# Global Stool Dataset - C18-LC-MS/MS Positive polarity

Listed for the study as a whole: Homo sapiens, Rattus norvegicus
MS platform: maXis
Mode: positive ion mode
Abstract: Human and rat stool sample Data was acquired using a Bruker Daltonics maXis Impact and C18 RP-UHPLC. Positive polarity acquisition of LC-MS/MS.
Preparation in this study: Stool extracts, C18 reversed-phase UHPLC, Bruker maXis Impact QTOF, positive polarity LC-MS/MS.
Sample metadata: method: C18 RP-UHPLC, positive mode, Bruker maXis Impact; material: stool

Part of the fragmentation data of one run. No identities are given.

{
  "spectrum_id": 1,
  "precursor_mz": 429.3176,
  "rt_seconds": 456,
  "msms": {"95.0822": 101, "105.0368": 85, "123.0728": 90, "130.0460": 81, "133.1064": 106, "151.0267": 75, "156.9451": 78, "179.9591": 75, "184.8215": 81, "191.9571": 81, "192.9473": 89, "209.0154": 78, "268.1089": 103, "268.9461": 76, "283.1990": 82, "285.9693": 99, "290.1623": 130, "304.0520": 87, "311.2954": 188, "328.0935": 92, "328.8898": 84, "337.6877": 89, "355.1110": 87, "371.1841": 87, "373.1913": 78, "381.0054": 84, "412.1950": 76, "429.3183": 999}
}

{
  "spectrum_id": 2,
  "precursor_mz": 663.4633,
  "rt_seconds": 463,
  "msms": {"133.0857": 64, "148.9643": 66, "164.9245": 72, "171.0676": 93, "172.0989": 99, "206.0538": 80, "207.0825": 72, "254.1063": 61, "296.9660": 77, "322.8853": 66, "328.9109": 56, "338.9602": 56, "339.2934": 69, "343.2195": 72, "344.2257": 56, "360.9228": 61, "363.0448": 58, "379.9621": 68, "385.1845": 68, "403.9137": 66, "434.9424": 57, "445.7481": 70, "452.8870": 56, "469.7061": 83, "482.2499": 59, "485.1927": 79, "531.7877": 66, "663.4650": 999}
}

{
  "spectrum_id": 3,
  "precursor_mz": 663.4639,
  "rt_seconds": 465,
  "msms": {"121.0673": 124, "126.0661": 100, "135.0933": 126, "140.9958": 94, "184.8891": 100, "197.9334": 142, "211.9835": 100, "224.0178": 130, "279.0920": 102, "295.7921": 106, "302.8225": 106, "315.1902": 100, "339.8870": 104, "343.8608": 112, "360.8436": 138, "365.1466": 106, "369.0243": 110, "375.8037": 126, "400.8749": 122, "466.9742": 120, "487.7669": 96, "496.2781": 106, "515.6547": 108, "559.2806": 122, "588.0543": 98, "622.0357": 163, "647.6757": 98, "663.4648": 999}
}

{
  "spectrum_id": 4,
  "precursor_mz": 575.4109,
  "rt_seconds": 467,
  "msms": {"89.0604": 33, "142.9409": 25, "158.0829": 37, "184.9772": 25, "213.0734": 25, "226.0459": 27, "240.9392": 26, "257.2824": 48, "258.8574": 24, "300.0164": 35, "301.1367": 31, "309.0612": 29, "340.9032": 25, "345.9877": 25, "371.2736": 28, "381.2656": 32, "392.2325": 32, "422.9611": 26, "441.8491": 26, "454.3313": 25, "473.2417": 25, "492.3704": 33, "493.2359": 28, "516.0974": 31, "518.9196": 31, "571.2824": 33, "573.0372": 45, "575.4105": 999}
}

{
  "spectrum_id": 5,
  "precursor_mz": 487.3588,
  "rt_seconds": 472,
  "msms": {"80.9478": 112, "135.0079": 92, "155.1025": 95, "161.0262": 77, "161.0590": 137, "166.9145": 113, "169.9929": 83, "172.0990": 86, "183.0179": 92, "189.1688": 124, "191.0218": 94, "191.9682": 86, "212.9545": 95, "232.0728": 76, "248.9889": 103, "265.1710": 108, "309.1102": 90, "309.2116": 90, "324.0692": 77, "333.0785": 86, "356.2210": 88, "364.1635": 99, "371.1479": 76, "382.8590": 112, "400.3181": 79, "401.2216": 83, "452.1051": 86, "487.3601": 999}
}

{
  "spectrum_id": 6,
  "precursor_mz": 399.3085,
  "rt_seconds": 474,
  "msms": {"80.9477": 98, "97.9712": 61, "107.9688": 57, "115.9648": 141, "116.9707": 59, "117.9574": 141, "124.9748": 59, "139.0105": 63, "170.1070": 66, "171.0261": 57, "180.1219": 63, "186.1159": 67, "191.1452": 63, "192.9667": 64, "217.9446": 61, "222.9778": 59, "226.9016": 58, "230.9749": 65, "236.1032": 67, "247.9354": 119, "287.9515": 63, "289.0608": 61, "311.2969": 66, "312.2922": 58, "332.9406": 58, "359.8362": 63, "373.9524": 88, "399.3088": 999}
}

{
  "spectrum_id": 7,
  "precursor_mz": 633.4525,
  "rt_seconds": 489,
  "msms": {"134.0302": 89, "162.0547": 86, "164.9247": 80, "172.0991": 99, "176.9845": 82, "177.1141": 95, "198.8661": 84, "215.0865": 89, "240.0821": 95, "249.9121": 103, "252.9543": 99, "255.8908": 84, "265.9421": 101, "273.0735": 84, "285.9830": 111, "290.1334": 86, "295.1362": 89, "299.1184": 87, "357.8138": 86, "409.1212": 86, "414.9527": 97, "421.0254": 95, "456.6949": 80, "462.8763": 87, "549.4136": 80, "595.0372": 99, "630.4543": 89, "633.4542": 999}
}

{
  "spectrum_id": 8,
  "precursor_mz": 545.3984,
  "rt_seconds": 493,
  "msms": {"103.0597": 129, "173.1387": 97, "190.0312": 61, "199.9977": 69, "209.0386": 69, "222.1028": 70, "245.0674": 72, "260.1318": 63, "265.1387": 63, "269.9516": 67, "270.9717": 76, "287.0768": 75, "292.8762": 66, "313.2065": 73, "327.2193": 88, "327.9354": 75, "331.9620": 79, "334.9353": 69, "343.1352": 61, "350.9052": 87, "351.0167": 84, "407.7352": 66, "417.7195": 63, "449.0751": 69, "502.2625": 63, "505.2031": 66, "528.3875": 61, "545.4008": 999}
}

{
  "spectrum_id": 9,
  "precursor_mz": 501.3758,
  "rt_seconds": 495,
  "msms": {"138.0558": 53, "139.0925": 59, "147.0802": 59, "151.0830": 80, "155.9604": 59, "166.9967": 80, "212.0702": 56, "229.1112": 53, "235.0231": 70, "240.9053": 62, "257.2379": 59, "257.9335": 56, "268.1122": 82, "287.8048": 53, "305.0063": 60, "305.1534": 54, "322.0716": 64, "322.7213": 99, "329.0848": 53, "336.9686": 53, "353.0163": 56, "361.9815": 64, "415.9212": 59, "419.0573": 54, "443.2127": 78, "461.1584": 74, "498.8462": 82, "501.3761": 999}
}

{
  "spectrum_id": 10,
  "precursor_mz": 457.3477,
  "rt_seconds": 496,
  "msms": {"86.0338": 65, "95.0842": 56, "105.0716": 69, "128.9578": 65, "134.9987": 48, "156.9501": 48, "164.9349": 64, "165.1162": 52, "171.0600": 65, "184.8920": 91, "186.1023": 53, "189.0021": 49, "195.1158": 78, "196.0862": 62, "245.0736": 50, "245.1078": 52, "252.8942": 62, "265.2617": 52, "270.9708": 65, "281.0220": 54, "314.0232": 68, "325.8504": 50, "351.0020": 53, "373.0303": 49, "442.3091": 51, "454.2552": 58, "455.2515": 50, "457.3499": 999}
}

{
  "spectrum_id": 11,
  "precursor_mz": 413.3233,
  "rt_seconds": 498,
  "msms": {"119.0826": 67, "154.0667": 91, "156.9426": 58, "158.0204": 94, "164.9195": 99, "173.0967": 74, "177.0981": 79, "188.0329": 63, "189.0512": 58, "191.9792": 84, "192.1721": 62, "208.1139": 71, "225.1082": 59, "229.1550": 119, "233.2220": 78, "237.0634": 70, "240.1282": 95, "241.0039": 67, "242.1597": 61, "247.1601": 63, "255.1311": 62, "270.0853": 67, "288.2332": 69, "289.1757": 70, "313.1640": 63, "343.8056": 88, "396.1639": 62, "413.3240": 999}
}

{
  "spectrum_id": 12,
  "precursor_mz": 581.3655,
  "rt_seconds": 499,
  "msms": {"97.0993": 114, "112.0496": 138, "117.9679": 89, "147.0005": 161, "158.9290": 94, "164.9204": 210, "171.9869": 112, "196.8637": 97, "224.8936": 86, "241.1089": 83, "266.0490": 84, "282.1262": 96, "299.9338": 88, "310.8918": 83, "318.7689": 110, "328.9657": 84, "341.1529": 80, "348.9005": 91, "349.2154": 96, "358.7997": 104, "377.3355": 96, "398.9865": 78, "401.0861": 81, "411.1907": 91, "455.2174": 136, "483.0972": 83, "566.2564": 83, "581.3632": 999}
}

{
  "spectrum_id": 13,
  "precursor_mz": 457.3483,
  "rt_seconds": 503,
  "msms": {"92.9042": 146, "121.1024": 146, "130.0892": 168, "149.0943": 129, "158.0781": 125, "165.0894": 578, "166.0935": 206, "200.0877": 144, "205.1271": 180, "212.0967": 127, "215.1536": 134, "228.1163": 127, "231.1350": 129, "268.9399": 129, "276.1442": 122, "302.7710": 172, "303.1136": 146, "318.2547": 160, "319.2024": 153, "319.2592": 153, "322.7858": 125, "337.1961": 141, "343.2163": 149, "364.1296": 158, "385.3100": 122, "441.3371": 153, "455.1918": 199, "457.3469": 999}
}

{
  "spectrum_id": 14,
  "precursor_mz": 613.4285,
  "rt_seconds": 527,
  "msms": {"87.0442": 96, "124.0462": 105, "124.0858": 90, "135.0872": 101, "147.0039": 126, "153.0649": 92, "161.0221": 114, "162.1113": 85, "184.8919": 96, "198.8897": 101, "225.9546": 89, "230.1640": 94, "250.1871": 112, "266.1317": 92, "284.8139": 145, "309.2838": 89, "326.8831": 87, "327.2103": 103, "338.8271": 130, "356.2682": 116, "372.2342": 99, "450.2960": 116, "450.7349": 105, "453.8807": 90, "472.7132": 99, "605.8460": 92, "610.4095": 99, "613.4327": 999}
}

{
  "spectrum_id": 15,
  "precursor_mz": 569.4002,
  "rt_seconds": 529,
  "msms": {"95.9879": 104, "132.9873": 91, "162.0471": 72, "182.8915": 77, "203.0429": 64, "221.0965": 74, "245.0985": 70, "247.7858": 75, "274.8406": 67, "280.0264": 75, "284.8108": 72, "284.8645": 78, "302.8263": 72, "304.1008": 65, "304.8766": 81, "312.2853": 64, "317.2481": 64, "331.2198": 125, "359.1465": 81, "367.1518": 68, "397.2888": 65, "399.1734": 64, "415.2850": 71, "471.2376": 65, "545.2834": 77, "554.5518": 85, "567.3690": 67, "569.4008": 999}
}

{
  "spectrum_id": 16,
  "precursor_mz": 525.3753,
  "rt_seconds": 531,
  "msms": {"117.0154": 58, "128.9984": 61, "133.0835": 61, "151.0732": 65, "171.0157": 81, "178.9763": 69, "184.8885": 69, "197.0645": 73, "199.0371": 62, "223.0815": 87, "231.0139": 76, "231.0562": 58, "243.1266": 107, "258.8250": 58, "264.8052": 58, "265.0285": 65, "272.2002": 66, "294.9619": 73, "311.1513": 73, "312.2851": 70, "346.8314": 68, "348.9302": 65, "382.0035": 57, "383.3219": 62, "403.3149": 82, "438.1938": 61, "523.5878": 64, "525.3743": 999}
}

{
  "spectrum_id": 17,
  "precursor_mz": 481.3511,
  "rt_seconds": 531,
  "msms": {"111.0857": 57, "143.0905": 58, "153.0591": 58, "164.9195": 57, "166.0986": 63, "168.0749": 70, "168.1084": 68, "179.0428": 53, "183.9604": 53, "184.8872": 60, "186.1131": 57, "191.0190": 53, "193.0302": 76, "195.0907": 56, "203.0229": 72, "205.0222": 75, "219.0024": 52, "242.9059": 53, "254.1033": 79, "287.8721": 61, "305.8088": 55, "311.1092": 67, "312.8123": 81, "316.1971": 62, "324.8390": 60, "366.7860": 67, "371.8062": 84, "481.3493": 999}
}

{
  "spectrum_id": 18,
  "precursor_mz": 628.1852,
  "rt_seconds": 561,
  "msms": {"149.0422": 97, "167.0547": 153, "207.0296": 154, "223.0610": 743, "224.0613": 107, "225.0425": 286, "226.0365": 125, "251.9690": 87, "266.9948": 96, "281.0479": 286, "285.0056": 380, "286.0034": 158, "297.0763": 128, "299.0578": 846, "300.0594": 127, "316.8763": 87, "331.1008": 117, "341.0115": 130, "343.0981": 91, "355.0634": 999, "356.0639": 312, "357.0629": 240, "359.0224": 266, "360.0215": 166, "371.0945": 186, "372.0956": 99, "374.0700": 92, "429.0878": 117}
}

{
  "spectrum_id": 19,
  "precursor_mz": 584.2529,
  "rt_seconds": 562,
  "msms": {"108.0003": 53, "160.0766": 38, "193.0329": 38, "206.0681": 45, "213.1032": 55, "227.1154": 94, "227.1523": 39, "254.0979": 43, "268.1213": 40, "270.0912": 38, "271.0996": 83, "271.1429": 48, "285.1134": 68, "286.1268": 438, "287.1316": 61, "299.1348": 999, "300.1363": 299, "301.1388": 73, "312.9414": 40, "407.2032": 42, "418.1439": 40, "437.3200": 44, "449.2073": 40, "494.2314": 44, "541.4332": 48, "558.0057": 131, "581.3780": 60, "584.2564": 68}
}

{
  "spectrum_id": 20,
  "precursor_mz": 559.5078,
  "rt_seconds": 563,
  "msms": {"150.1000": 43, "164.9197": 49, "191.1096": 38, "194.0673": 37, "207.0310": 43, "208.0936": 32, "213.1312": 36, "219.1022": 45, "225.1766": 53, "229.0867": 38, "232.0603": 44, "284.8132": 35, "293.1950": 32, "299.0509": 44, "301.0598": 36, "304.0164": 32, "317.8562": 32, "319.2188": 36, "344.7523": 35, "349.1591": 37, "370.9962": 57, "376.3150": 32, "396.1938": 36, "451.0590": 40, "498.8387": 33, "517.2603": 58, "546.0971": 35, "559.5070": 999}
}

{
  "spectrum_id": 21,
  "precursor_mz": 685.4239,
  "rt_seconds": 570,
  "msms": {"111.1135": 86, "125.0731": 87, "133.0815": 66, "165.0640": 95, "172.0836": 80, "183.0907": 64, "190.8995": 102, "233.9056": 71, "234.0090": 68, "284.9814": 70, "288.0674": 73, "300.8153": 74, "306.8207": 67, "311.9191": 66, "313.1915": 68, "322.2420": 73, "345.1220": 68, "348.8141": 60, "362.2187": 60, "495.2579": 70, "515.3550": 66, "521.1342": 67, "522.7784": 61, "528.0190": 63, "543.4481": 79, "665.4406": 63, "683.4178": 86, "685.4226": 999}
}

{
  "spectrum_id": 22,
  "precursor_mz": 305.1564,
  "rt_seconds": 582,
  "msms": {"80.0540": 141, "103.0091": 159, "107.0597": 121, "109.1039": 145, "113.0651": 161, "122.0581": 178, "127.0480": 99, "136.0517": 117, "136.0958": 123, "143.0858": 131, "162.9112": 119, "175.0615": 109, "177.0770": 95, "181.0783": 109, "190.1051": 105, "191.1344": 99, "202.1033": 91, "204.1093": 99, "224.1279": 97, "226.1146": 99, "230.0811": 113, "234.0821": 91, "237.1093": 143, "259.2441": 95, "263.1061": 99, "275.1932": 117, "303.1360": 95, "305.1588": 999}
}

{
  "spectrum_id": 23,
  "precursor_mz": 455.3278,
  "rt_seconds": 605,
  "msms": {"77.0392": 129, "82.0749": 165, "110.0716": 105, "135.0609": 150, "138.1293": 93, "152.0690": 79, "156.9998": 77, "166.1267": 179, "175.0160": 999, "176.0213": 172, "184.8842": 74, "193.0265": 211, "215.0892": 79, "229.0658": 88, "231.0893": 79, "253.0995": 89, "268.2964": 100, "270.3154": 191, "271.3180": 72, "282.1159": 76, "284.8174": 83, "285.0823": 72, "285.1327": 76, "287.0158": 81, "359.1389": 84, "383.1894": 93, "410.3241": 101, "436.4210": 72}
}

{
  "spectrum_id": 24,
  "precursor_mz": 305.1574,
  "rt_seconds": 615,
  "msms": {"105.0656": 84, "113.0601": 73, "115.9662": 101, "121.0631": 103, "136.0673": 90, "137.0067": 75, "137.0672": 97, "153.0962": 82, "158.0706": 89, "161.0718": 89, "166.0733": 78, "179.0537": 89, "185.1143": 87, "186.0971": 101, "189.0378": 77, "200.0837": 96, "201.0141": 73, "204.1182": 77, "223.1055": 96, "248.1711": 96, "251.9058": 94, "251.9879": 73, "258.2276": 77, "260.1320": 97, "289.1254": 80, "291.1674": 71, "303.1409": 348, "305.1552": 999}
}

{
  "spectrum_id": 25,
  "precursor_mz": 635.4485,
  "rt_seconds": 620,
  "msms": {"152.0154": 39, "162.0723": 38, "171.1067": 41, "175.0825": 55, "191.0849": 60, "196.8580": 44, "214.0146": 38, "218.1177": 45, "223.0220": 46, "250.9124": 43, "254.0399": 51, "268.8060": 46, "284.3176": 54, "291.1093": 43, "301.9651": 49, "318.8505": 49, "350.1791": 48, "367.1477": 41, "405.0415": 38, "410.9568": 38, "467.0988": 45, "467.1934": 38, "469.3186": 40, "509.3055": 95, "633.1857": 64, "633.3939": 46, "633.4356": 49, "635.4459": 999}
}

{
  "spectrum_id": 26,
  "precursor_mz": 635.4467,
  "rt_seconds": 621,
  "msms": {"111.0436": 46, "140.9626": 55, "149.0903": 42, "159.0866": 39, "170.0263": 36, "172.0987": 35, "180.9176": 49, "195.0266": 34, "203.0311": 34, "205.0987": 36, "241.1116": 55, "246.2073": 53, "247.2160": 46, "253.1435": 61, "256.9250": 50, "301.1258": 40, "341.2882": 34, "349.2603": 56, "363.2469": 52, "364.2615": 52, "458.8037": 66, "494.2864": 39, "495.4673": 55, "510.3119": 38, "591.2137": 37, "633.4253": 37, "633.5001": 34, "635.4457": 999}
}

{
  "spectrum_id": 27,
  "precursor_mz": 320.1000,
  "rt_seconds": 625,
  "msms": {"116.0620": 89, "118.0754": 68, "119.0822": 66, "135.1090": 63, "152.1031": 65, "160.1136": 78, "170.9397": 71, "171.1113": 71, "174.0023": 65, "176.1420": 349, "177.1471": 86, "199.0931": 85, "200.0867": 76, "203.8729": 86, "207.0647": 68, "212.0638": 71, "216.0927": 63, "236.1297": 63, "237.1145": 75, "249.8953": 76, "251.9203": 75, "252.1131": 999, "253.1156": 178, "254.1130": 103, "255.1080": 75, "263.1568": 69, "276.1396": 66, "317.1562": 68}
}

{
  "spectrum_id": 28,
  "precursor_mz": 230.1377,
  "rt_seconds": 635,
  "msms": {"97.0753": 155, "107.0632": 168, "121.0995": 141, "125.0695": 125, "127.0474": 148, "132.0664": 155, "140.0571": 121, "145.1040": 127, "147.0973": 203, "148.0861": 999, "148.1833": 121, "149.0753": 132, "149.1044": 150, "150.0600": 150, "150.1525": 127, "157.0863": 123, "161.0800": 139, "162.0557": 125, "172.0971": 134, "173.0732": 146, "179.0898": 139, "188.1199": 121, "189.1119": 321, "190.0547": 125, "202.0599": 123, "212.1197": 164, "217.1020": 134, "230.1371": 589}
}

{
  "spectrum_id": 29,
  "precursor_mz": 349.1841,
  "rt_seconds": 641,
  "msms": {"94.0323": 130, "112.9562": 105, "113.0598": 115, "152.9728": 119, "157.0994": 92, "158.0303": 161, "160.0939": 90, "165.1058": 136, "181.1236": 100, "182.1230": 123, "185.1080": 105, "186.0641": 125, "188.0709": 113, "196.0080": 109, "211.1014": 109, "239.1339": 94, "239.1554": 102, "242.1161": 107, "247.1880": 94, "251.0634": 92, "264.0419": 115, "265.1081": 201, "280.0925": 111, "292.1616": 117, "304.1454": 98, "329.2069": 127, "347.1691": 148, "349.1833": 999}
}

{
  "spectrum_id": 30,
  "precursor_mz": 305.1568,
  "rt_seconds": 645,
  "msms": {"113.0588": 85, "118.9481": 80, "134.9431": 69, "140.0573": 66, "142.9478": 85, "144.9276": 88, "157.0671": 63, "167.0763": 72, "168.1393": 66, "168.9860": 77, "171.0677": 69, "182.9613": 120, "184.9567": 72, "192.1638": 99, "193.0992": 80, "199.1016": 68, "222.1263": 83, "223.0013": 86, "233.1643": 63, "241.0718": 99, "245.1855": 82, "246.1297": 80, "269.1614": 68, "288.2365": 76, "289.0235": 100, "289.0810": 94, "303.1391": 137, "305.1565": 999}
}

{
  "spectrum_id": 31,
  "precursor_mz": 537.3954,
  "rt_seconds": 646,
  "msms": {"117.0304": 101, "122.0735": 81, "137.0949": 86, "146.8969": 63, "205.1673": 72, "216.8833": 55, "223.0577": 63, "243.2809": 58, "271.2824": 70, "281.2885": 132, "282.2713": 46, "285.2336": 70, "299.0632": 75, "299.3039": 51, "312.7876": 51, "327.1998": 105, "353.1057": 81, "373.3028": 70, "374.1176": 62, "408.7752": 65, "497.5324": 67, "518.2404": 70, "535.2643": 69, "537.3923": 999}
}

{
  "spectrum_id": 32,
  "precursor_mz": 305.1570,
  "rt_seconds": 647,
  "msms": {"108.0412": 62, "108.9503": 89, "116.9337": 75, "123.0816": 92, "125.0881": 56, "135.1142": 75, "136.9427": 81, "142.0603": 110, "150.9511": 78, "164.9349": 73, "174.9668": 62, "176.1338": 58, "179.0056": 64, "194.8909": 68, "199.1437": 65, "201.1351": 70, "204.9624": 68, "205.1826": 89, "217.0239": 76, "224.9592": 68, "261.1363": 76, "264.1424": 54, "276.0779": 54, "286.1410": 54, "287.0598": 64, "287.2451": 101, "303.1368": 180, "305.1585": 999}
}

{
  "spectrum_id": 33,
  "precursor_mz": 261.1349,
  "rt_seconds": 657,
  "msms": {"103.9617": 124, "123.0964": 134, "124.0811": 110, "134.0733": 108, "136.0930": 104, "136.1184": 99, "137.0850": 106, "146.1035": 120, "150.0846": 99, "157.0766": 124, "164.1260": 133, "174.0500": 104, "176.1228": 99, "178.1058": 122, "179.1127": 120, "183.1439": 101, "184.0895": 99, "187.1258": 131, "188.0844": 115, "188.1134": 134, "199.1012": 104, "200.0900": 99, "202.1323": 196, "203.1190": 122, "218.1176": 150, "218.1372": 99, "259.1210": 141, "261.1348": 999}
}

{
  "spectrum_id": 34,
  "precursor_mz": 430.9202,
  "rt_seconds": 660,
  "msms": {"90.9786": 372, "136.1049": 58, "156.0248": 58, "158.9670": 999, "160.0110": 71, "161.0236": 66, "167.0609": 71, "176.9766": 73, "177.0136": 57, "201.0677": 83, "215.0489": 63, "217.2089": 58, "225.0134": 63, "226.0285": 80, "226.9548": 708, "228.9531": 65, "245.0431": 68, "257.2067": 63, "268.0662": 112, "270.1157": 67, "287.1855": 91, "292.1766": 59, "309.1066": 74, "376.1490": 91, "398.2742": 60, "416.1506": 58, "428.3151": 73, "429.2817": 125}
}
